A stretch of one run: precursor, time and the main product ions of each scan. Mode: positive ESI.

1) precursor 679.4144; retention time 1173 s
183.9793  1
401.2837  2
538.3348  1
618.4186  1
619.4229  2
623.4258  1
633.4614  1
643.4454  1
649.4356  1
660.8285  1
661.4694  4
662.4409  17
679.4200  100

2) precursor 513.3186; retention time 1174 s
135.0430  10
173.0899  8
191.0706  23
209.0514  100
221.0928  10
241.1108  7
265.1525  39
288.3183  9
341.1700  47
399.2481  8
415.2233  17
421.2152  12
439.3750  7
453.4453  6
457.2320  71
467.3027  17
469.2961  27
477.3521  10
494.4140  36
495.3643  86
496.3425  56
504.5164  9

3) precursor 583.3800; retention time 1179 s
219.1389  100
510.2691  2
526.2085  12
527.2054  66
527.8453  3
565.3860  2
566.3617  2

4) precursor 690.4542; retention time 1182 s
184.0095  3
505.2629  10
543.3344  10
561.2518  100
599.3870  19
615.9914  2
617.3371  95
618.6503  2
631.4019  3
655.4644  7
672.4716  9
673.4448  16
681.5358  15
682.1573  4

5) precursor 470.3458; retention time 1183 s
226.1772  2
270.2289  49
288.1650  8
316.3232  4
413.0005  5
414.0698  23
415.0470  2
432.2909  3
451.4222  4
452.3292  100
453.2681  6
470.3458  71

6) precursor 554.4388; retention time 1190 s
295.1570  23
324.1943  3
354.2106  6
372.2086  100
413.2510  8
510.4034  2
536.3483  10
537.2326  11
554.4417  22

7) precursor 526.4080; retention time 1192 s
195.0807  2
211.0550  6
267.1078  4
326.1613  8
341.2887  3
344.1828  100
345.2079  2
365.1676  2
385.2509  22
469.1419  7
470.1248  25
471.1896  7
508.3333  19
509.3922  11

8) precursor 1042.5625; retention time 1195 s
289.1185  19
493.2497  47
573.3811  12
737.4459  2
759.4626  3
777.4005  100
857.4614  31
909.5947  4
927.4437  5
969.5625  2
1024.7140  2
1025.6001  11
1042.5740  6

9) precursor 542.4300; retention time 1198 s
138.9800  4
149.0554  6
151.1049  4
167.1611  4
195.0664  48
196.0778  36
197.0753  7
281.1210  78
282.1309  91
283.1205  25
311.1846  3
341.1841  3
358.1949  58
359.2079  100
360.2071  37
367.1729  6
493.3964  5
494.3822  4
497.4301  4
523.4557  8
524.4017  10
525.3386  11

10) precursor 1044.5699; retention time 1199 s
289.1637  10
290.2391  13
291.1659  2
493.2577  25
494.2225  38
495.3152  20
574.4011  8
575.3392  9
777.5156  13
778.4259  67
779.4047  100
857.6401  3
858.5373  13
859.5095  38
911.5277  8
929.5489  7
980.5300  3
982.6047  2
1000.5969  3
1009.3568  5
1026.6123  9
1027.6486  16

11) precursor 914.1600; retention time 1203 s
339.9782  10
341.9695  7
512.1765  2
538.1307  71
539.1296  30
540.1401  100
556.2012  7
557.1520  2
558.1830  11
897.0396  21

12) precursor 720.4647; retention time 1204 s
183.9915  100
259.1924  15
535.4138  11
543.2923  11
579.5656  20
581.4035  12
599.2776  26
614.3527  8
617.4233  6
622.4440  5
637.4070  90
655.3886  97
660.4556  10
664.3650  4
671.4847  10
676.3573  5
684.4292  24
685.3010  13
690.5319  8
702.4242  45
703.3932  27
711.5324  5

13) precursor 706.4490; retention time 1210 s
183.9889  100
184.8748  5
291.1601  3
349.2232  3
441.3484  3
465.1434  3
521.3557  17
559.3661  4
565.5200  6
571.5767  2
577.2545  47
580.4305  4
633.3384  6
646.4667  3
650.3961  3
660.4229  3
662.3853  4
670.6011  6
671.3892  7
688.4384  38
689.4171  24
697.6948  2

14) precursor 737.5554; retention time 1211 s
184.1246  20
263.2512  17
272.2774  10
283.2140  11
336.2219  10
495.4090  11
552.5218  17
603.4056  13
604.4066  11
639.4977  30
667.3978  15
677.4127  16
681.4961  12
691.3057  16
693.1411  16
696.2631  11
701.5164  17
702.5320  11
707.4328  10
715.3537  9
719.4199  100
720.4420  91

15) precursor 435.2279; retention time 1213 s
305.0875  4
323.1006  19
361.1671  26
379.1430  100
379.7553  5
417.2340  14

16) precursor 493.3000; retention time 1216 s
184.0002  43
324.1552  4
325.1383  3
362.1164  2
379.1448  3
380.1328  8
381.1468  6
418.2120  5
419.2175  5
435.2318  6
436.2231  55
437.1956  100
437.8234  4
475.3025  5
476.2891  3

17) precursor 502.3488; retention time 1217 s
305.2707  3
361.2775  48
431.3296  12
432.3507  4
446.2506  3
459.2637  6
484.3693  16
485.3483  100
485.9929  4

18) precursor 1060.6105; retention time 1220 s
251.1393  7
265.1257  7
327.2661  3
493.3218  5
535.2898  23
549.3156  27
609.3780  2
741.4418  3
777.3903  7
793.4946  3
819.4412  90
833.4420  100
1042.6660  9
1043.6572  16
1060.6233  6

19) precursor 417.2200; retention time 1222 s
119.0347  38
120.0289  25
121.0474  8
129.0384  34
157.0673  14
165.0153  9
288.2705  10
296.0973  7
297.1054  14
304.9840  10
311.0938  5
315.1971  12
329.1214  18
335.2354  19
347.1648  11
361.1434  100
375.2402  5
381.2668  6
389.2109  59
398.4077  9
399.2567  64
400.1913  7

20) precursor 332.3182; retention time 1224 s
86.0830  3
88.0413  3
118.0569  4
122.0164  100
236.1532  6
240.2043  49
252.2594  3
261.1211  5
262.1707  4
269.2161  3
270.2877  11
271.2560  5
275.1575  3
276.1891  5
284.2455  92
285.2637  3
288.2992  4
296.2814  6
297.2286  5
313.3307  9
314.2632  77
315.2405  6

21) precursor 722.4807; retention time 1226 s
177.0109  100
221.0735  4
291.1888  7
309.1616  3
335.2094  4
364.2286  2
662.4630  16
704.4712  7
705.4835  54
722.4792  5

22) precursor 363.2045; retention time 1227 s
251.0464  69
307.1087  53
327.2286  33
363.2046  100

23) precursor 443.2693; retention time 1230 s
270.2705  2
288.2520  6
316.1816  3
317.1581  2
369.2621  3
373.1854  2
384.2686  3
386.1641  5
387.1890  100
388.2184  9
397.3395  4
407.2516  3
415.2921  3
424.3109  4
425.2688  39
426.2326  5
443.2645  80

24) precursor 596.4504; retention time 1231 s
140.9787  3
237.0648  6
281.0986  20
293.1382  4
304.2397  3
337.1718  100
338.2049  3
414.2140  27
455.3301  3
578.3721  11
579.4321  8

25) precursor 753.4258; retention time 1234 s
184.0313  2
295.2523  3
339.9783  21
361.3515  45
362.3370  8
364.2708  6
379.3658  100
380.0562  3
392.2951  22
393.2982  21
597.4976  3
599.4104  2
655.5491  9
681.4982  3
697.5306  3
707.4525  3
709.5081  4
717.5002  4
723.5199  4
725.5532  3
735.4138  45
736.3887  52

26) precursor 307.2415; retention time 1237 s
145.0470  18
195.1089  17
201.1293  58
209.1217  2
219.1843  2
223.2056  3
237.1767  7
249.1611  4
251.0713  100
251.7952  3
271.2148  4
289.2256  22
290.1980  3

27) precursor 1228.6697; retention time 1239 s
265.1135  4
325.1501  2
419.2843  16
549.2902  35
569.3294  7
609.4100  10
703.3810  40
741.5659  3
793.4481  4
833.4752  90
853.4815  14
893.6797  3
987.5074  83
988.4268  2
1025.5516  3
1077.5469  13
1117.6057  100

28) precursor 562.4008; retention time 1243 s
184.0915  8
303.1136  26
322.1586  9
352.2800  16
353.3839  29
364.3093  13
380.2071  37
390.2555  57
421.3779  10
443.2335  10
461.3113  14
475.1649  9
502.4505  8
503.3366  8
506.3527  8
516.1143  9
518.4777  7
526.3676  7
527.4197  24
544.4047  100
545.3672  56
553.6550  11

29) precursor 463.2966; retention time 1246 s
333.1435  3
351.1624  4
389.2175  65
407.2065  100
407.9216  5
445.2615  55
445.9741  3

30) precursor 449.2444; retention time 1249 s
337.1594  3
393.1841  100
394.1714  5
403.1829  12
413.3093  8
430.3764  2
431.3267  10

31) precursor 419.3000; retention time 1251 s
147.0165  12
148.0245  7
203.1005  87
204.1287  95
259.1613  32
260.1654  59
318.1480  2
345.1520  3
346.1742  5
356.2621  6
363.1669  100
401.2599  7

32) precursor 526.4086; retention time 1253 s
184.0576  13
211.0748  100
212.0462  5
267.1378  48
270.2707  9
271.2157  5
326.1737  7
341.3230  13
344.2028  60
385.2929  78
421.3483  8
469.3923  5
470.2336  17
478.4102  16
479.4438  6
480.3610  8
482.4032  19
483.4069  5
490.3734  6
507.4457  23
508.3762  95
509.3798  60

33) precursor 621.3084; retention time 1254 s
415.1824  2
565.2558  74
566.2498  19
603.4157  5
604.4419  4
621.3127  100

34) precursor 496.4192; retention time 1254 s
104.1068  33
133.0855  13
177.1117  3
184.0728  100
478.3288  6
496.4140  2

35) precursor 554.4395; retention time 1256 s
209.0687  3
267.1361  3
270.3362  3
295.1367  94
324.1958  2
341.0999  3
354.1483  3
356.2219  5
372.1925  100
413.2566  20
506.4864  5
510.3935  4
511.3344  3
518.3635  2
536.4109  40
537.4412  22
554.4318  92

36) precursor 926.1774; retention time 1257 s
93.0695  2
149.1320  19
159.1166  4
167.1426  10
177.1267  3
195.1371  2
340.0034  100
570.1556  2

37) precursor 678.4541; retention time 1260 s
177.0392  100
184.0234  12
291.2156  4
335.2014  3
618.4522  7
660.5812  4
661.4489  43
662.1006  2
678.4641  3

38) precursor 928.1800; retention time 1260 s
135.1737  7
137.8203  6
149.1321  33
150.1341  7
167.1422  18
174.0415  7
231.0619  6
259.1685  7
262.1628  7
297.1318  6
340.0039  100
341.0067  26
341.9994  60
536.3273  7
655.2420  7
775.1146  7
794.4246  6
925.6202  7

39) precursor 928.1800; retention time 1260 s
339.9393  10
341.0518  3
341.9380  6
526.2532  3
552.1422  72
553.1561  26
554.1574  100
570.1570  8
571.2334  4
572.1554  12
667.5512  5
668.5917  3
910.5735  6
911.2101  18

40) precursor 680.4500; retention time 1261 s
177.0078  10
178.0904  7
179.0217  3
183.9884  100
184.8734  3
495.4038  3
624.2900  3
662.3781  18
663.4010  12

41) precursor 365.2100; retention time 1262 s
159.0542  4
191.2067  3
213.1470  4
253.0918  10
255.2279  3
266.2802  5
269.1755  3
281.1265  6
295.2297  4
299.2939  6
307.2016  3
308.1535  16
309.1339  100
319.2121  6
323.2039  5
327.2734  4
329.2634  12
330.3634  4
337.1443  10
346.2885  3
347.2505  61
348.2726  14

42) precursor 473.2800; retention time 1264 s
151.1118  3
163.1175  4
311.1348  34
323.1458  7
365.1855  2
389.2093  100
389.8484  5
399.2107  9
417.2473  27
455.2921  25

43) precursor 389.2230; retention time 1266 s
129.0209  19
131.0202  9
195.1455  7
239.1656  8
240.1808  13
245.2099  7
287.2215  7
298.2606  21
314.2354  6
315.1846  22
319.0268  10
329.2838  7
331.1512  8
332.2753  57
333.1753  100
334.1451  7
343.2089  9
353.2333  11
361.2538  10
370.2982  29
371.2377  94
372.2511  10

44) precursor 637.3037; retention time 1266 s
147.1165  2
184.0729  40
185.0767  3
239.0461  2
259.1685  12
337.0228  10
393.0848  19
469.1159  9
525.1792  59
581.2411  100
637.3049  6

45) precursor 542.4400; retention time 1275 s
129.0878  3
215.0606  51
260.1953  3
270.2336  3
281.1284  3
282.1802  5
283.2076  100
284.1454  3
328.2615  3
486.3239  18
495.2782  6
507.3118  13
523.5058  2
524.3746  12
525.3203  18
542.4413  18

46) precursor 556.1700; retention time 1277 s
169.1149  2
197.0377  3
241.0990  3
270.2417  100
271.1006  2
283.3180  2
295.1518  11
296.1646  12
297.1369  69
304.2245  4
360.3425  6
372.1895  8
373.2149  16
374.1990  14
381.2831  2
415.2644  13
500.3787  5
512.4271  5
537.4722  6
538.3990  15
539.4010  21

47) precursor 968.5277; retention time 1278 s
289.1519  8
419.2733  8
475.2350  3
493.2722  5
569.3336  3
573.3268  19
703.3724  100
741.6164  3
759.3634  4
817.4210  17
827.6519  2
835.4196  3
853.4235  7
857.4353  53
883.5372  2
925.0415  3
932.7723  4
933.6171  3
950.5996  19
951.4941  49
952.1259  3
953.2792  2

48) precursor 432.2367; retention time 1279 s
171.0686  11
172.0751  11
270.2422  11
279.1292  23
316.3248  9
320.9147  18
322.8877  10
331.1858  10
343.0575  7
344.0212  15
349.3151  6
361.2523  21
362.2517  10
372.3490  8
375.1974  26
376.1791  38
397.3636  9
403.3780  26
404.2879  13
413.4182  20
414.2881  66
415.2184  100

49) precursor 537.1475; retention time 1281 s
184.0407  34
277.1807  36
281.0475  9
282.0507  8
327.1960  10
364.3058  24
365.3920  10
382.3417  20
383.3392  6
467.3834  8
477.3559  6
480.4189  7
481.2816  19
493.4881  6
501.3913  62
504.1381  23
518.4323  59
519.5080  100
520.2393  86
520.9935  19
527.7983  16
528.6179  8

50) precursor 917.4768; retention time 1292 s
657.7085  12
847.4542  100
873.5591  14
899.5080  21

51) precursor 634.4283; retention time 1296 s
133.0014  4
177.0509  100
184.0013  5
291.1699  4
335.2018  3
491.2742  4
493.3946  3
574.4371  6
599.3605  2
615.7784  3
616.4980  12
617.4166  62

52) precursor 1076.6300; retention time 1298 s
265.1706  9
266.1588  4
499.4509  2
549.4195  9
550.3973  17
551.3219  14
690.2542  2
795.4977  2
833.5698  14
834.4889  54
835.5227  100
836.5601  3
1041.7335  2
1058.6167  7
1059.7136  11

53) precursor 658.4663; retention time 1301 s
97.0843  7
102.0994  5
154.1074  7
161.2029  5
172.0145  7
186.9629  7
209.2077  6
242.8427  6
251.1274  100
305.7487  5
307.1898  93
363.2523  12
399.1801  32
417.1890  26
455.2377  11
511.3049  15

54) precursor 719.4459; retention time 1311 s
366.2078  3
368.1551  3
478.1346  6
488.2079  19
516.2258  12
534.2008  18
544.3047  100
572.2712  2
582.3825  2
590.1681  4
600.3627  19
638.4229  3
656.4114  9

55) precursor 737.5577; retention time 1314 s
184.0911  9
235.1357  8
263.2653  31
380.3491  12
552.5507  15
595.8845  7
635.4120  6
639.4742  20
640.5836  8
667.4517  6
677.4348  14
678.4905  8
679.4641  6
681.3535  16
693.6686  10
694.7069  6
701.4841  12
702.5270  8
707.4495  22
719.5533  100
720.6139  40
728.6215  10

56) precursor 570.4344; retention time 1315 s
184.0153  7
270.2546  19
283.1462  5
286.2788  4
288.3143  4
304.2630  21
311.1416  61
312.2029  3
330.2578  4
354.2561  3
360.2545  39
361.2605  26
370.2167  4
372.3579  4
388.2083  100
395.2415  5
444.3654  4
522.3776  4
526.4484  13
552.4330  53
553.4183  31
561.7667  6

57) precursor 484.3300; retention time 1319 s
95.0855  4
109.1017  3
125.0964  4
137.0966  3
151.0750  6
155.0099  3
169.0842  4
197.0958  25
225.0544  3
270.2790  13
288.2884  7
291.7798  2
298.3088  15
310.3110  3
312.3161  5
316.3188  9
332.3158  8
337.2181  2
341.3040  25
342.3069  20
343.3105  100
406.6803  2

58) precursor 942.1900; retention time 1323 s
339.9409  9
340.9829  3
341.9604  6
540.1868  3
566.1332  63
567.1569  29
568.1550  100
584.1226  10
585.1818  4
586.1284  13
681.5729  2
923.7276  3
925.0785  18

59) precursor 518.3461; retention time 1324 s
180.2118  13
208.8371  12
262.2518  100
264.2683  23
329.3527  12
415.8673  16
472.2634  20

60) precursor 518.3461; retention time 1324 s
262.1975  45
264.2744  7
280.2563  7
315.1996  6
389.2190  12
399.3805  6
444.3701  7
445.2768  29
447.3835  7
458.2788  6
459.1782  17
460.4724  6
461.3791  15
462.2340  36
472.2894  19
482.4361  8
483.4031  26
488.5140  9
499.2424  17
500.4007  100
501.3415  58
507.5528  8

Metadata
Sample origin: Homo sapiens
Mass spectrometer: LTQ Orbitrap Velos
Preparation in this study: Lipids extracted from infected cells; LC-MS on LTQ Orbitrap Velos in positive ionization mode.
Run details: time: 60 h post-infection; dose: MOI 5; treatment: icSARS-CoV infection; method: lipidomics, positive ionization, LTQ Orbitrap Velos; material: cells; strain: 2B4
Study: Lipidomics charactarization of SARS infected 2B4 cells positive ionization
